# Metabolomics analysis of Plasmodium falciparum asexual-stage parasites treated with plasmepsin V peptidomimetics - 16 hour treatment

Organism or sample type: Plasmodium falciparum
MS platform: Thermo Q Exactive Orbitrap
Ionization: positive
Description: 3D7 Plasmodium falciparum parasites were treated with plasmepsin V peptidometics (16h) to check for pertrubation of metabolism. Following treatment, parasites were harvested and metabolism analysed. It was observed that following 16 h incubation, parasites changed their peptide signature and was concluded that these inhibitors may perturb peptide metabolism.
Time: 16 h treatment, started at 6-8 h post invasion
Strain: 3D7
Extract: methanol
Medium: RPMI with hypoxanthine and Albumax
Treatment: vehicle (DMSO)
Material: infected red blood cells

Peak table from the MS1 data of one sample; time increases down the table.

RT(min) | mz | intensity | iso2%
1.19 | 128.935 | 4.0e4 | -
1.19 | 453.892 | 3.6e4 | -
1.22 | 549.868 | 4.8e4 | -
1.22 | 1147.727 | 4.5e4 | -
1.22 | 132.965 | 4.1e4 | -
1.22 | 249.206 | 3.9e4 | -
1.22 | 664.347 | 3.4e4 | -
1.23 | 251.164 | 5.8e4 | -
1.23 | 130.159 | 4.3e4 | -
1.23 | 1012.739 | 4.0e4 | -
1.25 | 1262.708 | 4.7e4 | -
1.25 | 1273.700 | 3.5e4 | -
1.28 | 723.474 | 4.0e4 | -
1.28 | 1053.762 | 3.4e4 | -
1.33 | 948.767 | 7.6e4 | -
1.33 | 696.817 | 6.0e4 | -
1.33 | 1231.709 | 5.1e4 | -
1.33 | 748.328 | 4.1e4 | -
1.33 | 896.282 | 3.7e4 | -
1.34 | 720.774 | 4.7e4 | -
1.34 | 227.152 | 3.4e4 | -
1.36 | 130.966 | 6.2e4 | -
1.36 | 1000.274 | 3.3e4 | -
1.38 | 854.294 | 4.3e4 | -
1.38 | 655.831 | 3.5e4 | -
1.38 | 124.097 | 3.5e4 | -
1.39 | 1053.257 | 3.9e4 | -
1.39 | 707.811 | 3.5e4 | -
1.41 | 780.798 | 5.8e4 | -
1.41 | 1116.734 | 4.7e4 | -
1.41 | 403.885 | 4.4e4 | -
1.42 | 128.962 | 6.6e4 | -
1.42 | 340.302 | 6.2e4 | -
1.42 | 528.854 | 4.8e4 | -
1.42 | 340.191 | 4.6e4 | -
1.42 | 227.138 | 3.9e4 | -
1.46 | 1242.702 | 4.2e4 | -
1.47 | 276.914 | 3.7e4 | -
1.47 | 422.890 | 3.5e4 | -
1.49 | 215.128 | 3.4e4 | -
1.50 | 158.154 | 4.0e4 | -
1.52 | 916.292 | 3.7e4 | -
1.54 | 748.329 | 4.0e4 | -
1.55 | 1158.721 | 5.8e4 | -
1.55 | 1125.745 | 3.8e4 | -
1.57 | 706.340 | 4.9e4 | -
1.57 | 340.225 | 4.0e4 | -
1.58 | 128.943 | 6.5e4 | -
1.58 | 227.152 | 4.2e4 | -
1.58 | 128.966 | 3.5e4 | -
1.66 | 1063.746 | 5.6e4 | -
1.66 | 717.330 | 5.6e4 | -
1.66 | 128.970 | 4.5e4 | -
1.68 | 393.864 | 9.9e4 | -
1.68 | 633.347 | 5.6e4 | -
1.68 | 539.847 | 5.1e4 | -
1.68 | 1169.707 | 4.0e4 | -
1.68 | 749.800 | 3.5e4 | -
1.70 | 466.844 | 7.1e4 | -
1.70 | 348.773 | 3.9e4 | -
1.71 | 844.772 | 4.7e4 | -
1.71 | 723.473 | 4.6e4 | -
1.71 | 947.794 | 3.4e4 | -
1.73 | 696.817 | 5.0e4 | -
1.73 | 173.080 | 4.1e4 | -
1.74 | 329.005 | 4.1e4 | -
1.74 | 185.042 | 3.6e4 | -
1.74 | 497.855 | 3.5e4 | -
1.76 | 916.293 | 4.8e4 | -
1.79 | 435.855 | 6.4e4 | -
1.79 | 128.937 | 6.0e4 | -
1.79 | 128.972 | 5.3e4 | -
1.79 | 199.169 | 4.6e4 | -
1.79 | 453.239 | 3.4e4 | -
1.81 | 539.847 | 5.6e4 | -
1.81 | 780.802 | 4.7e4 | -
1.82 | 475.873 | 3.7e4 | -
1.84 | 759.320 | 4.9e4 | -
1.84 | 832.312 | 4.5e4 | -
1.84 | 1231.711 | 4.0e4 | -
1.85 | 928.756 | 5.0e4 | -
1.85 | 349.265 | 3.6e4 | -
1.85 | 917.763 | 3.6e4 | -
1.87 | 1189.719 | 6.7e4 | -
1.89 | 340.190 | 4.6e4 | -
1.89 | 128.966 | 3.5e4 | -
1.90 | 969.776 | 4.6e4 | -
1.92 | 785.474 | 4.3e4 | -
1.93 | 780.800 | 6.8e4 | -
1.93 | 581.836 | 4.0e4 | -
1.97 | 1096.722 | 4.1e4 | -
1.98 | 833.782 | 4.0e4 | -
1.98 | 1180.701 | 3.6e4 | -
2.00 | 1147.729 | 4.7e4 | -
2.00 | 622.357 | 3.7e4 | -
2.01 | 244.263 | 3.5e4 | -
2.03 | 227.199 | 5.1e4 | -
2.06 | 623.829 | 3.9e4 | -
2.06 | 665.819 | 3.6e4 | -
2.09 | 227.152 | 4.6e4 | -
